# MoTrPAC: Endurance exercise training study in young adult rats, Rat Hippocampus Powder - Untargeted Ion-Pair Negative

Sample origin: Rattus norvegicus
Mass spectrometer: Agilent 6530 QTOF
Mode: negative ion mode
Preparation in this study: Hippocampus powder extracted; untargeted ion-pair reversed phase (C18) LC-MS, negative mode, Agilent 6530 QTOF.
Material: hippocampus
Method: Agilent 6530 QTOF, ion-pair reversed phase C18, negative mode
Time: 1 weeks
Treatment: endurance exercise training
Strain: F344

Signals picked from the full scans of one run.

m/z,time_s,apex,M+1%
890.054,802,9.4e2,-
679.045,803,2.1e3,-
729.037,803,1.8e3,-
587.014,803,1.5e3,-
835.041,803,1.4e3,-
636.020,803,1.3e3,-
911.065,803,1.1e3,-
555.024,803,1.0e3,-
874.052,803,1.0e3,-
769.048,804,2.1e3,-
707.039,804,2.1e3,-
657.039,804,1.9e3,-
681.030,804,1.8e3,54
609.029,804,1.3e3,-
674.055,804,1.1e3,-
985.031,804,1.1e3,-
614.038,804,1.0e3,-
565.017,804,9.2e2,-
767.044,805,2.3e3,-
675.036,805,2.0e3,-
833.045,805,2.0e3,-
711.036,805,1.8e3,59
899.054,805,1.6e3,-
893.061,805,1.6e3,-
643.036,805,1.6e3,-
885.050,805,1.5e3,-
554.007,805,1.2e3,-
563.028,805,1.1e3,-
625.080,805,1.1e3,-
969.069,805,1.0e3,-
709.036,806,2.4e3,-
701.038,806,2.2e3,-
599.262,806,2.2e3,-
721.049,806,2.0e3,-
458.240,806,1.8e3,-
647.038,806,1.7e3,-
891.059,806,1.7e3,-
629.031,806,1.7e3,-
722.048,806,1.6e3,-
615.031,806,1.6e3,-
887.056,806,1.5e3,50
613.034,806,1.4e3,-
449.152,806,1.4e3,-
601.032,806,1.3e3,-
692.031,806,1.3e3,-
684.237,806,1.2e3,-
585.026,806,1.2e3,-
798.056,806,1.2e3,-
683.036,807,2.5e3,-
665.039,807,2.4e3,56
725.037,807,2.2e3,-
755.044,807,2.1e3,-
637.021,807,1.8e3,-
873.048,807,1.7e3,-
907.060,807,1.6e3,-
611.029,807,1.5e3,-
738.047,807,1.4e3,-
919.056,807,1.4e3,-
921.070,807,1.3e3,-
947.062,807,1.3e3,-
700.039,807,1.3e3,-
567.024,807,1.1e3,-
790.039,807,1.1e3,-
672.039,807,1.1e3,-
690.047,807,1.0e3,-
769.219,807,1.0e3,-
648.051,807,9.3e2,-
965.067,807,9.0e2,-
747.042,808,2.5e3,-
765.043,808,2.3e3,-
555.354,808,2.3e3,55
871.055,808,1.9e3,-
804.053,808,1.8e3,-
877.058,808,1.7e3,-
645.025,808,1.6e3,-
593.031,808,1.5e3,-
718.041,808,1.4e3,-
836.039,808,1.3e3,-
595.034,808,1.3e3,-
730.059,808,1.3e3,-
708.037,808,1.2e3,-
736.049,808,1.2e3,-
660.049,808,1.2e3,-
826.055,808,1.2e3,-
688.042,808,1.1e3,-
914.061,808,1.1e3,-
644.028,808,9.8e2,-
610.035,808,9.8e2,-
734.088,808,9.6e2,-
817.044,809,2.7e3,-
703.045,809,2.6e3,53
721.041,809,2.4e3,-
743.041,809,2.3e3,-
715.038,809,2.3e3,-
785.048,809,2.2e3,-
739.044,809,2.2e3,-
819.045,809,2.1e3,-
687.029,809,2.0e3,-
829.056,809,2.0e3,-
897.063,809,1.6e3,-
